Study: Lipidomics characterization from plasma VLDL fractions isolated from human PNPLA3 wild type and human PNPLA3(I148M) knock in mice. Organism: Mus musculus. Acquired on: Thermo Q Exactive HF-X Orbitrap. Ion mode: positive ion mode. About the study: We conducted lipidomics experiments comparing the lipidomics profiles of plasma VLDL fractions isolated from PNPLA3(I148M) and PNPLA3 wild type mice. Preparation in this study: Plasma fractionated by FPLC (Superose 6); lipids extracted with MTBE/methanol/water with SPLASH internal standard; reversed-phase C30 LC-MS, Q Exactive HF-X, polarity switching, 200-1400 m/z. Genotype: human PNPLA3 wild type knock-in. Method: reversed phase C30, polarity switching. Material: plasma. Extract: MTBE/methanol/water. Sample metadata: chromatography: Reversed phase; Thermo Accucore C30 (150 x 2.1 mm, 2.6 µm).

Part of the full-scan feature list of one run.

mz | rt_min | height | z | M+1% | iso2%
413.4102 | 2.55 | 8.8e5 | 1 | 27 | -
311.2192 | 2.55 | 1.9e5 | - | - | -
306.2637 | 2.57 | 2.5e5 | - | - | -
530.2882 | 2.57 | 2.3e5 | 1 | 38 | -
570.3564 | 2.58 | 3.9e5 | 1 | 35 | -
289.2374 | 2.58 | 1.9e5 | - | - | -
478.2934 | 2.59 | 7.5e5 | 1 | 26 | -
315.2295 | 2.67 | 5.0e5 | - | - | -
414.3215 | 2.67 | 2.1e5 | 1 | 28 | -
369.2612 | 2.67 | 2.1e5 | - | - | -
458.3478 | 2.67 | 1.9e5 | - | - | -
310.2740 | 2.67 | 1.8e5 | - | - | -
293.2474 | 2.72 | 7.7e5 | - | - | -
316.2636 | 2.72 | 2.9e5 | 1 | 27 | -
275.2370 | 2.72 | 2.9e5 | 1 | 24 | -
266.2843 | 2.72 | 1.8e5 | - | - | -
330.3366 | 2.75 | 1.1e6 | 1 | 19 | -
508.3405 | 2.75 | 6.5e5 | 1 | 29 | -
228.2323 | 2.76 | 3.8e5 | 1 | 16 | -
284.3311 | 2.87 | 2.1e5 | - | - | -
503.4785 | 2.91 | 3.2e5 | 1 | 37 | -
286.3103 | 2.96 | 4.3e5 | 1 | 18 | -
356.3522 | 2.97 | 1.0e6 | 1 | 21 | -
619.4447 | 2.98 | 2.3e5 | 1 | 41 | -
454.2933 | 3.00 | 1.8e5 | - | - | -
311.2555 | 3.09 | 3.9e5 | - | - | -
496.2610 | 3.09 | 3.8e5 | - | - | -
281.1972 | 3.09 | 1.9e5 | - | - | -
415.4252 | 3.12 | 6.6e5 | 1 | 27 | -
242.2841 | 3.12 | 3.0e5 | - | - | -
275.2774 | 3.12 | 2.7e5 | - | - | -
228.2323 | 3.12 | 2.0e5 | - | - | -
515.3134 | 3.13 | 5.0e5 | 2 | 69 | -
534.2955 | 3.13 | 4.7e5 | 1 | 31 | -
580.2924 | 3.13 | 3.9e5 | - | - | -
513.4197 | 3.13 | 2.2e5 | - | - | -
251.1116 | 3.13 | 1.8e5 | - | - | -
499.6783 | 3.13 | 1.7e5 | - | - | -
266.1474 | 3.13 | 1.7e5 | - | - | -
496.1362 | 3.15 | 6.2e5 | 1 | 31 | -
